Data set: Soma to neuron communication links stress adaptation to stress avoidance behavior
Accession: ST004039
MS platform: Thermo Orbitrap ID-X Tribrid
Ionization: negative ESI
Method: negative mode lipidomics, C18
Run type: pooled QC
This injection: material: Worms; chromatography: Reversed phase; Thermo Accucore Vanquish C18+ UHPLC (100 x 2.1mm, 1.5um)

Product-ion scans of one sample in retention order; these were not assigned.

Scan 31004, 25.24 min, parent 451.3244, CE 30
mz 50.3201, height 11
mz 57.2597, height 10
mz 61.9883, height 27
mz 115.2036, height 11
mz 121.0293, height 100
mz 233.9273, height 10
mz 343.5787, height 12

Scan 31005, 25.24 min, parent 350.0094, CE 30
mz 59.0139, height 54
mz 85.8637, height 24
mz 121.0299, height 100
mz 177.0777, height 28

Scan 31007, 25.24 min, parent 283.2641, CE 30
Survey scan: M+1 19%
mz 119.9468, height 1
mz 283.2641, height 100

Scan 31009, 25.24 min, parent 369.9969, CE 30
mz 59.0138, height 100
mz 61.9884, height 40
mz 86.0859, height 18
mz 141.0174, height 52
mz 227.9780, height 20
mz 235.1049, height 17
mz 243.1689, height 20
mz 251.1255, height 17

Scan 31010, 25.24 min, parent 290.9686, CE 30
mz 59.0138, height 24
mz 61.9882, height 100
mz 127.0012, height 22
mz 141.0173, height 12
mz 151.0589, height 7
mz 213.9309, height 7

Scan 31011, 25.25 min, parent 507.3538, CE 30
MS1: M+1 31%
mz 57.3602, height 26
mz 59.0138, height 100
mz 60.1599, height 36
mz 248.5243, height 30
mz 271.5973, height 28
mz 341.0865, height 28

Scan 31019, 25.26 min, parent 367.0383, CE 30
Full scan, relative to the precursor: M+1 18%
mz 59.0138, height 9
mz 61.9882, height 2
mz 119.9467, height 3
mz 121.0294, height 100
mz 121.9436, height 2
mz 141.0166, height 12
mz 203.0324, height 52
mz 283.2624, height 3
mz 284.2678, height 21
mz 285.2704, height 3
mz 308.9698, height 9
mz 324.9649, height 3

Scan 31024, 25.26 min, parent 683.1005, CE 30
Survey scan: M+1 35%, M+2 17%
mz 430.0115, height 77
mz 541.7946, height 75
mz 579.2463, height 100
mz 668.5051, height 99

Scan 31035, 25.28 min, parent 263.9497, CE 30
mz 50.5503, height 100
mz 73.1644, height 99
mz 85.1386, height 96
mz 97.0891, height 93
mz 100.5766, height 91
mz 179.8681, height 96
mz 199.3035, height 89

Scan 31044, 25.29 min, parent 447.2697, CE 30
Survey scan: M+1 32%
mz 59.0138, height 29
mz 61.9882, height 24
mz 80.0424, height 21
mz 118.9696, height 24
mz 119.9469, height 31
mz 141.0169, height 49
mz 283.2645, height 100
mz 365.2682, height 57

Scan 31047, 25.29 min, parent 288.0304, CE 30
mz 59.0139, height 100
mz 185.9622, height 2
mz 203.9730, height 16
mz 227.9731, height 16
mz 228.9804, height 5

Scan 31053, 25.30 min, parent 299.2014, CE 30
mz 59.0139, height 51
mz 59.9863, height 21
mz 217.0042, height 42
mz 244.1873, height 22
mz 299.2009, height 100

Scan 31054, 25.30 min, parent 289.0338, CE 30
mz 59.0138, height 100
mz 60.0172, height 11
mz 92.9291, height 3
mz 186.9633, height 7
mz 204.9751, height 9
mz 228.9751, height 15
mz 254.2107, height 4

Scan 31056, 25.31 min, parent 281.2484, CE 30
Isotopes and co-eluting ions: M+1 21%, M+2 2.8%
mz 116.9723, height 6
mz 281.2486, height 100

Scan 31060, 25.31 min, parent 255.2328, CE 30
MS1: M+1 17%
mz 255.1627, height 1
mz 255.2328, height 100
mz 255.3036, height 1

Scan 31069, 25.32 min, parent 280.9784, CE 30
mz 71.9692, height 27
mz 112.8738, height 27
mz 116.9723, height 100

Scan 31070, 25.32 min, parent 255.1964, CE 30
mz 225.1201, height 100

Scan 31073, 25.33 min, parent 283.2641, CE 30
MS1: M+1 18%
mz 283.1834, height 1
mz 283.1985, height 1
mz 283.2641, height 100
mz 283.3465, height 1

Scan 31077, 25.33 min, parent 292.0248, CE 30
mz 59.0140, height 100
mz 61.9884, height 62
mz 117.1391, height 25
mz 232.9739, height 35
mz 247.1693, height 24
mz 248.2024, height 52

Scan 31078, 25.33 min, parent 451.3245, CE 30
mz 61.9884, height 14
mz 121.0293, height 100
mz 146.9655, height 13
mz 247.2113, height 12

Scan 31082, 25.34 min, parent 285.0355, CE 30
mz 53.0722, height 5
mz 59.0138, height 15
mz 121.0293, height 100
mz 133.9655, height 5
mz 141.0169, height 9
mz 203.0325, height 31
mz 218.0694, height 5
mz 232.0759, height 5
mz 258.7090, height 5

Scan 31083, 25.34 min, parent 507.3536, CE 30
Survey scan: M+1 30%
mz 59.0139, height 100
mz 61.9466, height 36
mz 62.9419, height 31
mz 72.9931, height 31
mz 308.0959, height 30

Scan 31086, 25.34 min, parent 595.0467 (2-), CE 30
mz 158.9755, height 100
mz 165.0324, height 43
mz 392.5488, height 31
mz 409.0366, height 35
mz 414.9623, height 40
mz 567.8933, height 36
mz 624.4415, height 34
mz 635.0292, height 33
mz 691.7742, height 40
mz 695.9951, height 39
mz 954.2350, height 38

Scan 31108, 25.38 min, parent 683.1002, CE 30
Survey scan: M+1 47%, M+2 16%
mz 85.9350, height 94
mz 102.4459, height 100
mz 104.0188, height 89
mz 159.5285, height 100
mz 178.8929, height 89

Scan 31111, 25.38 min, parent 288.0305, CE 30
mz 59.0139, height 100
mz 185.9620, height 3
mz 203.9730, height 15
mz 227.9730, height 16
mz 228.9804, height 4

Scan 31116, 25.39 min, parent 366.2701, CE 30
mz 59.0137, height 21
mz 119.9472, height 62
mz 121.0293, height 100
mz 141.0162, height 22
mz 203.0331, height 56
mz 284.2694, height 81

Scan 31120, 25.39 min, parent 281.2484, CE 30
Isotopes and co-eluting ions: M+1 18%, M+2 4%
mz 116.9723, height 6
mz 281.2485, height 100

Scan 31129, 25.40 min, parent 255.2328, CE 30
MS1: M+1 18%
mz 255.1618, height 1
mz 255.2328, height 100
mz 255.2874, height 1
mz 255.3034, height 1

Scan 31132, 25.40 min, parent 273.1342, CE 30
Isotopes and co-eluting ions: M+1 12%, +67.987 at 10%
mz 58.2242, height 69
mz 66.5888, height 81
mz 82.2268, height 84
mz 95.0392, height 100
mz 103.3672, height 71
mz 106.6897, height 99
mz 221.1488, height 90
mz 273.1360, height 100

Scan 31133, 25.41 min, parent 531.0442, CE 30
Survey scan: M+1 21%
mz 60.9797, height 33
mz 141.0170, height 42
mz 203.0332, height 100
